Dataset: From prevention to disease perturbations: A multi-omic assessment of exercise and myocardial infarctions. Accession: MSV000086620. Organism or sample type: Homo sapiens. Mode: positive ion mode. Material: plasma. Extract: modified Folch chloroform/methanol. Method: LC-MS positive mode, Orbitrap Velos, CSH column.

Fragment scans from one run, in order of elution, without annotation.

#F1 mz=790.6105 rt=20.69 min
184.080 | 999
185.036 | 452
186.049 | 507
187.050 | 131

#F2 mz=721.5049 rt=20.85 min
184.105 | 747
185.144 | 54
265.130 | 50
343.916 | 60
418.515 | 58
465.455 | 82
597.539 | 158
607.449 | 148
663.434 | 999
704.280 | 42
705.475 | 127

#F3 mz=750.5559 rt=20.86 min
146.982 | 142
184.073 | 999
185.077 | 252
186.078 | 92
604.543 | 50
626.518 | 107

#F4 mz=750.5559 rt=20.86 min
184.027 | 409
185.090 | 86
359.246 | 165
361.295 | 59
363.265 | 271
364.215 | 371
365.285 | 58
387.185 | 144
390.217 | 999
391.406 | 74
392.284 | 471
393.239 | 92
609.557 | 58
611.519 | 539
625.540 | 297
626.536 | 693
627.512 | 135
663.423 | 254
664.416 | 140
707.579 | 70
732.519 | 129
734.569 | 93

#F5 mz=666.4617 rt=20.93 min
440.204 | 80
441.209 | 144
442.211 | 97
495.268 | 42
496.269 | 326
497.272 | 974
498.275 | 999
552.332 | 114
553.335 | 587
554.338 | 960
609.395 | 81
610.400 | 341

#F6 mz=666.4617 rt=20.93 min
553.390 | 103
554.371 | 148
608.508 | 40
609.504 | 351
610.399 | 999

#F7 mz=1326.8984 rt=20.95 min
383.185 | 52
439.270 | 89
495.317 | 405
496.249 | 219
551.322 | 244
552.294 | 164
607.395 | 496
608.353 | 357
663.439 | 987
664.467 | 999

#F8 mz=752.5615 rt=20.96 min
184.047 | 64
363.292 | 215
364.232 | 82
390.263 | 888
611.565 | 999
627.553 | 165
664.494 | 57
734.568 | 119

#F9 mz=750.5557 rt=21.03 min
184.106 | 248
185.066 | 185
359.350 | 78
361.362 | 131
364.338 | 292
390.313 | 547
392.378 | 214
464.366 | 43
603.681 | 71
609.718 | 101
625.636 | 999
626.634 | 400
663.546 | 784
664.485 | 402
707.600 | 183
719.535 | 56

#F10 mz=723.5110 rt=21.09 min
184.073 | 999
185.077 | 282
186.078 | 124

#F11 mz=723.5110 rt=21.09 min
184.060 | 999
185.051 | 402
186.096 | 184
599.452 | 142
603.592 | 71
625.588 | 577
663.432 | 245
664.552 | 231
705.439 | 197
706.578 | 102

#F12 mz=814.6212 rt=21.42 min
124.999 | 40
184.073 | 999
185.077 | 194
186.077 | 80
367.194 | 75
796.573 | 73
814.609 | 324

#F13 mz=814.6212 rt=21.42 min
184.060 | 999
185.018 | 221
186.015 | 64
530.247 | 52
771.532 | 137
796.724 | 172
814.613 | 828

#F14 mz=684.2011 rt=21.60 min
147.066 | 114
149.045 | 173
207.032 | 130
221.084 | 404
223.063 | 58
225.043 | 165
239.095 | 72
266.284 | 94
266.999 | 115
281.051 | 185
285.009 | 103
299.061 | 71
341.018 | 999
355.070 | 515
359.028 | 394
400.985 | 150
429.088 | 308
475.004 | 58

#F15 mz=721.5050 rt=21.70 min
184.073 | 999
185.077 | 136

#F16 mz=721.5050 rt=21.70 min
184.007 | 999
185.095 | 85
255.301 | 59
307.270 | 46
469.313 | 50
580.563 | 112
591.492 | 87
597.508 | 264
604.413 | 41
661.521 | 68
663.431 | 47
674.475 | 50
677.676 | 46
702.575 | 92
703.603 | 70
704.510 | 114
711.950 | 42

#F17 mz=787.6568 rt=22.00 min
184.062 | 999
184.996 | 251
186.122 | 77
769.613 | 250

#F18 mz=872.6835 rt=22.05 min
184.045 | 187
309.229 | 131
689.607 | 72
812.586 | 88
813.536 | 196
814.592 | 999
842.315 | 74
854.605 | 48

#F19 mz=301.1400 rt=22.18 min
151.011 | 52
174.108 | 97
189.139 | 105
195.206 | 53
217.119 | 51
219.169 | 74
223.077 | 56
231.228 | 160
240.225 | 151
241.204 | 360
245.162 | 999
255.245 | 146
259.164 | 125
260.064 | 78
265.007 | 54
269.297 | 61
271.083 | 89
272.343 | 67
273.048 | 50
273.776 | 90
282.271 | 273
283.278 | 562

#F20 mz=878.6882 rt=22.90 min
184.006 | 999
184.991 | 175
694.637 | 62
695.504 | 57

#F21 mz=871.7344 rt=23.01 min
184.073 | 450
220.056 | 94
284.051 | 96
325.773 | 98
348.186 | 109
363.414 | 117
386.164 | 102
410.060 | 107
424.777 | 89
608.200 | 107
688.535 | 999
794.302 | 114
832.563 | 111
841.530 | 98

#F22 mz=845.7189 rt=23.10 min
184.115 | 447
186.098 | 51
460.385 | 86
530.756 | 87
571.411 | 85
606.489 | 50
607.337 | 539
635.491 | 124
639.835 | 49
660.687 | 48
662.657 | 381
676.255 | 67
683.552 | 185
704.752 | 65
785.611 | 64
786.603 | 201
809.766 | 362
810.755 | 125
811.745 | 52
815.926 | 120
816.775 | 111
827.660 | 999

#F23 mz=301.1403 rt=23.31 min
122.123 | 85
152.161 | 51
167.126 | 62
171.107 | 244
175.191 | 119
182.154 | 61
192.943 | 108
202.244 | 86
207.095 | 145
235.268 | 53
241.117 | 281
242.089 | 139
244.161 | 61
245.099 | 999
255.258 | 86
283.237 | 625

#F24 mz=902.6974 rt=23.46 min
184.047 | 999
592.482 | 94
841.711 | 62
842.677 | 634
843.679 | 242
866.729 | 71

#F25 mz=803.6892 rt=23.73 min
184.032 | 999
185.035 | 152
744.638 | 97
785.703 | 146

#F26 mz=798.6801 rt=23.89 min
184.073 | 999
185.077 | 80
797.147 | 65

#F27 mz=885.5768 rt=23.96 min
459.175 | 41
495.183 | 42
551.251 | 41
609.296 | 49
665.343 | 159
679.369 | 999
797.474 | 73
868.595 | 45

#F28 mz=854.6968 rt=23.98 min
183.996 | 266
633.408 | 58
670.519 | 73
671.619 | 50
794.565 | 999
795.529 | 907
837.615 | 98

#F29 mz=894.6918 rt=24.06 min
184.009 | 999
526.312 | 50
608.422 | 79
834.435 | 44

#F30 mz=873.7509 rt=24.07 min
184.063 | 75
590.625 | 74
599.503 | 148
635.333 | 760
689.139 | 95
690.421 | 494
705.521 | 133
722.420 | 58
747.271 | 54
781.922 | 87
813.326 | 52
814.610 | 334
815.836 | 84
828.917 | 69
837.667 | 999
838.782 | 774
839.853 | 207
844.095 | 78
844.836 | 158
855.076 | 290
855.714 | 610
856.644 | 344
